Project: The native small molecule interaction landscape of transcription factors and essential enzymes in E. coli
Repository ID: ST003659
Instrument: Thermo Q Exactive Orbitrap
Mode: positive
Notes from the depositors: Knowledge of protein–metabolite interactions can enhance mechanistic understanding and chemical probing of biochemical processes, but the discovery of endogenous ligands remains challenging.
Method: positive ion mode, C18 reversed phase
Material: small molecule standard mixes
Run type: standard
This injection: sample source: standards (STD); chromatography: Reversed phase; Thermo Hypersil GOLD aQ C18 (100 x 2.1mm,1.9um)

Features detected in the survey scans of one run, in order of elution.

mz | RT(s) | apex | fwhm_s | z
228.098 | 31 | 5.0e5 | 4 | -
300.975 | 31 | 3.7e5 | 14 | -
217.014 | 32 | 5.0e7 | 6 | 1
153.010 | 32 | 1.1e7 | 5 | -
246.931 | 32 | 8.0e6 | 5 | 1
287.978 | 32 | 4.6e6 | 6 | -
297.963 | 32 | 4.3e6 | 5 | -
273.962 | 32 | 3.7e6 | 5 | -
150.951 | 32 | 3.3e6 | 5 | -
294.991 | 32 | 2.7e6 | 7 | -
269.968 | 32 | 2.6e6 | 5 | -
260.956 | 32 | 2.6e6 | 7 | 1
162.058 | 32 | 2.4e6 | 4 | 1
228.965 | 32 | 2.3e6 | 5 | -
301.957 | 32 | 1.8e6 | 5 | -
154.008 | 32 | 1.8e6 | 5 | -
168.917 | 32 | 1.6e6 | 5 | -
264.967 | 32 | 1.5e6 | 5 | -
213.963 | 32 | 1.2e6 | 4 | 1
212.934 | 32 | 1.1e6 | 5 | -
195.949 | 32 | 1.1e6 | 6 | -
168.065 | 32 | 9.5e5 | 4 | -
245.968 | 32 | 9.1e5 | 5 | -
210.954 | 32 | 8.7e5 | 4 | -
223.943 | 32 | 8.2e5 | 8 | -
203.452 | 32 | 7.3e5 | 6 | -
259.983 | 32 | 6.9e5 | 7 | -
197.947 | 32 | 6.5e5 | 4 | -
283.923 | 32 | 5.5e5 | 8 | -
163.043 | 32 | 5.3e5 | 7 | -
354.958 | 32 | 5.2e5 | 5 | -
170.914 | 32 | 5.2e5 | 5 | -
174.495 | 32 | 5.2e5 | 5 | -
218.013 | 32 | 5.0e5 | 6 | -
298.962 | 32 | 4.6e5 | 5 | -
289.974 | 32 | 4.4e5 | 6 | -
154.993 | 32 | 4.3e5 | 5 | -
296.987 | 32 | 4.0e5 | 7 | -
150.055 | 32 | 4.0e5 | 4 | -
299.959 | 32 | 3.9e5 | 5 | -
